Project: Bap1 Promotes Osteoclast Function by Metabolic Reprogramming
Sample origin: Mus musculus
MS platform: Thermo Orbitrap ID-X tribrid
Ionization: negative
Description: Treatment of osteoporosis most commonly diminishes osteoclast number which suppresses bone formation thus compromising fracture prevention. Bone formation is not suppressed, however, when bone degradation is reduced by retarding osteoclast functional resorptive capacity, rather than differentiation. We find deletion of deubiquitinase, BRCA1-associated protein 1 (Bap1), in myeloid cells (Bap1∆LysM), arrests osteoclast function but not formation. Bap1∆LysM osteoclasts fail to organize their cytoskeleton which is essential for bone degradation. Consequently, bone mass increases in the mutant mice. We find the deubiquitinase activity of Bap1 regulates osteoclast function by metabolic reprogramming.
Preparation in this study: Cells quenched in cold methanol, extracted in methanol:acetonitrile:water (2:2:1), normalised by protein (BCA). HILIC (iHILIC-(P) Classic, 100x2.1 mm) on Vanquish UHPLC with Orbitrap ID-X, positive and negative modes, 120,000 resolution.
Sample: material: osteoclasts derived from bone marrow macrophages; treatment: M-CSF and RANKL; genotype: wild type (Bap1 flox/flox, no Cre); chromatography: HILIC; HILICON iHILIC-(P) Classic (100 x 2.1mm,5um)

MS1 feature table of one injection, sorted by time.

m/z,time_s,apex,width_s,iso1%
123.902,11,2.6e4,9,-
80.965,11,1.9e4,13,-
93.035,11,1.2e4,8,-
125.900,11,8.4e3,9,-
137.024,11,8.0e3,6,-
85.004,11,7.8e3,17,-
125.899,11,6.3e3,11,-
103.015,11,5.2e3,9,-
270.813,11,5.1e3,15,-
82.030,11,4.6e3,40,-
118.051,11,4.4e3,40,-
131.035,11,3.7e3,38,-
109.029,11,3.5e3,6,-
103.004,11,3.5e3,11,-
113.024,11,3.4e3,38,-
81.046,11,3.4e3,38,-
127.897,11,3.0e3,15,-
108.045,11,3.0e3,38,-
125.024,11,3.0e3,38,-
71.014,11,2.5e3,36,-
153.031,11,2.3e3,8,-
138.056,11,2.0e3,21,-
158.036,11,2.0e3,9,-
120.045,11,1.9e3,30,-
151.040,11,1.9e3,9,-
126.020,11,1.9e3,21,-
128.072,11,1.8e3,9,-
156.030,11,1.7e3,19,-
167.046,11,1.7e3,25,-
115.004,11,1.6e3,36,-
108.057,11,1.6e3,9,-
143.916,11,1.5e3,13,-
116.934,13,3.9e4,8,-
76.970,13,3.6e4,8,-
128.035,13,3.3e4,8,6
83.025,13,2.8e4,8,-
93.001,13,2.0e4,8,-
130.087,13,1.6e4,19,-
99.926,13,1.5e4,6,-
73.029,13,6.0e3,40,-
